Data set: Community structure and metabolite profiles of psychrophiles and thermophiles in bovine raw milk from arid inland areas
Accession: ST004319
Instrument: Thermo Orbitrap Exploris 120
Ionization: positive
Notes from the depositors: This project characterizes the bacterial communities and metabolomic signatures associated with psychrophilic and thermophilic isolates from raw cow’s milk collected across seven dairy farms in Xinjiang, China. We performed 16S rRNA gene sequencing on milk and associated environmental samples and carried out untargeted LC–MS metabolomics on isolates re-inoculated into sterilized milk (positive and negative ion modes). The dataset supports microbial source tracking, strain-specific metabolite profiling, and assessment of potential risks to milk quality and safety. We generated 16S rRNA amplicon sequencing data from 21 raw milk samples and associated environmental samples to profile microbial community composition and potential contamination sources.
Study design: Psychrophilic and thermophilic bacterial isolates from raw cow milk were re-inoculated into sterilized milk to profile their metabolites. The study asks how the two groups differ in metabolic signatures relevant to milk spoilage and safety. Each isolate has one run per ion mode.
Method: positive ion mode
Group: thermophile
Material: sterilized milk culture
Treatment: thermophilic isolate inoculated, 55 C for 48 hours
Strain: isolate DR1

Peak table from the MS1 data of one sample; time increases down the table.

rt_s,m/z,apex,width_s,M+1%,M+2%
335,483.196,8.8e4,2,-,-
335,307.190,5.4e4,5,-,-
335,493.354,5.4e4,3,-,-
335,269.212,2.0e5,2,-,-
335,416.156,8.0e4,3,-,-
335,238.108,7.6e4,3,-,-
335,403.294,7.4e4,3,-,-
335,315.215,7.1e4,4,-,-
335,293.233,6.6e4,3,-,-
335,328.249,2.5e5,2,22,-
335,214.254,2.5e5,3,-,-
335,141.984,1.6e5,48,-,-
335,251.201,1.0e5,2,-,-
335,287.223,7.3e4,2,-,-
335,430.989,6.3e4,7,-,-
336,438.138,6.5e5,3,24,-
336,275.186,8.7e4,3,-,-
336,429.223,8.1e4,5,-,-
336,315.088,5.5e4,3,-,-
336,297.168,2.4e5,3,-,-
336,461.214,2.1e5,3,25,-
336,676.465,6.3e4,3,-,-
336,434.306,5.4e4,9,-,-
336,433.183,4.7e5,3,19,-
337,302.270,4.1e5,3,24,-
337,384.130,5.7e4,3,-,-
337,300.290,1.7e5,6,-,-
337,297.243,8.9e4,3,-,-
337,708.513,6.9e4,6,-,-
337,134.973,6.5e4,36,-,-
337,312.291,8.4e4,3,-,-
337,461.161,7.3e4,3,-,-
337,323.129,7.2e4,2,-,-
337,265.106,1.3e5,3,-,-
337,280.190,7.0e4,3,-,-
337,258.207,5.8e4,2,-,-
337,299.184,5.7e4,2,-,-
338,364.268,6.3e5,2,22,4
338,264.194,1.8e5,3,-,-
338,344.281,9.4e4,2,-,-
